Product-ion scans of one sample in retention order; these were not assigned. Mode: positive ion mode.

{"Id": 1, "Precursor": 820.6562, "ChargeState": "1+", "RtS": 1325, "ms2": [[97.1011,42],[104.1070,65],[128.0446,22],[146.9827,137],[184.0738,1000],[213.8442,21],[225.0418,24],[247.9333,24],[300.6945,23],[311.8931,21],[328.1030,24],[420.7412,27],[437.8668,24],[464.5040,33],[531.4394,26],[585.1688,23],[615.5745,48],[635.5972,45],[637.5546,51],[679.5652,63],[761.5458,154],[802.6109,46]]}

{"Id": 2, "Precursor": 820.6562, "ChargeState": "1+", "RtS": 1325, "ms2": [[184.1171,48],[635.6366,101],[679.4224,158],[760.7251,74],[761.6500,405],[762.6187,1000],[763.3710,26],[776.5082,25],[802.6241,50]]}

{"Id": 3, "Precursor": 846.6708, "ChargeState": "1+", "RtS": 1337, "ms2": [[661.6276,1000],[705.5890,442],[706.3422,24],[788.6123,323]]}

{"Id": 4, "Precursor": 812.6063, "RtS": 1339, "ms2": [[146.9824,1000],[147.9859,68],[148.9868,22],[184.0741,456],[185.0778,37],[467.2549,20],[468.2585,23],[605.5528,62],[606.5565,338],[607.5594,116],[627.5349,127],[628.5383,776],[629.5414,250],[751.5276,42],[752.5312,513],[753.5345,201],[812.6082,144]]}

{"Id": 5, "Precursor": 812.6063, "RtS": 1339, "ms2": [[184.0521,68],[627.6405,42],[628.6186,250],[629.5971,73],[751.8348,276],[752.6490,1000],[753.3043,857]]}

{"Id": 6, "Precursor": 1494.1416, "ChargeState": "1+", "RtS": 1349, "ms2": [[605.7623,312],[606.5769,142],[607.6045,159],[734.8436,189],[746.5814,290],[747.5460,1000],[748.6705,45],[754.7064,20],[760.5754,61],[869.5535,36]]}

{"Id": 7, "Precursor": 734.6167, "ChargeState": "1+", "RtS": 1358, "ms2": [[184.0484,187],[494.3115,28],[537.6813,101],[554.9550,26],[555.6418,85],[593.5553,1000],[614.6096,55],[636.6502,139]]}

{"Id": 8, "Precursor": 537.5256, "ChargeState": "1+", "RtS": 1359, "ms2": [[99.1027,59],[113.1499,107],[123.1454,52],[125.1495,33],[127.1439,128],[137.0599,82],[141.0679,159],[155.1173,199],[169.1774,165],[179.1867,34],[183.2353,59],[225.2260,305],[239.2542,184],[257.3190,71],[263.2236,317],[279.8938,65],[281.2194,1000],[282.2456,81],[297.2188,349],[299.2384,110],[467.2475,56],[519.9495,108]]}

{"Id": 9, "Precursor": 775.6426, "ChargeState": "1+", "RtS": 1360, "ms2": [[184.0467,421],[185.0775,58],[414.2637,76],[464.2971,33],[493.5154,36],[606.6992,61],[621.5820,42],[631.7157,83],[632.6074,247],[633.6393,278],[634.6250,1000],[635.2670,47],[650.6906,206],[651.6719,479],[652.7487,51],[677.5959,525],[715.5790,36],[716.6213,76],[717.5837,317],[731.6096,72],[732.7146,104],[733.6871,271]]}

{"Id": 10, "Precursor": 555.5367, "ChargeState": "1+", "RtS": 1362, "ms2": [[91.0548,47],[148.8376,30],[159.1900,34],[162.9199,30],[210.8495,36],[224.1384,34],[249.8913,37],[268.3009,976],[269.3044,1000],[270.2805,39],[286.8254,31],[287.3073,92],[288.3117,110],[341.3548,72],[342.3593,99],[400.9832,31],[441.7581,38],[488.5478,35],[498.3936,38],[537.5804,36],[538.5070,39],[552.8682,34]]}

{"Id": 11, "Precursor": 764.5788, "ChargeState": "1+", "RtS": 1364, "ms2": [[95.0858,43],[109.1015,31],[120.9664,170],[121.1017,23],[135.1175,21],[145.9982,35],[164.0089,242],[184.0739,250],[185.0774,57],[186.0783,27],[250.2537,114],[262.2538,1000],[264.2695,63],[279.2691,58],[280.2642,108],[340.3573,33],[481.2696,49],[586.5928,41],[601.5593,57],[602.5866,28],[623.5392,85],[721.5159,194]]}

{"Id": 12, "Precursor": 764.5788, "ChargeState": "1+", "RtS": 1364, "ms2": [[164.0603,21],[184.0323,75],[262.2622,408],[264.3059,23],[340.3940,23],[386.3569,50],[572.6917,39],[584.5685,640],[586.6583,107],[601.6447,38],[602.6655,210],[603.6425,25],[623.6624,64],[639.6660,30],[641.7350,47],[721.5604,1000]]}

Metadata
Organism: Homo sapiens
Mass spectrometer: LTQ Orbitrap Velos
Preparation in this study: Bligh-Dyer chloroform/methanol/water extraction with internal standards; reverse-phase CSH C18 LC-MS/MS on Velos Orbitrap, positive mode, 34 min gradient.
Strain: HEK293T
Material: cells
Treatment: viral protein NSP5 C145A mutant plasmid
Time: 48 h
Data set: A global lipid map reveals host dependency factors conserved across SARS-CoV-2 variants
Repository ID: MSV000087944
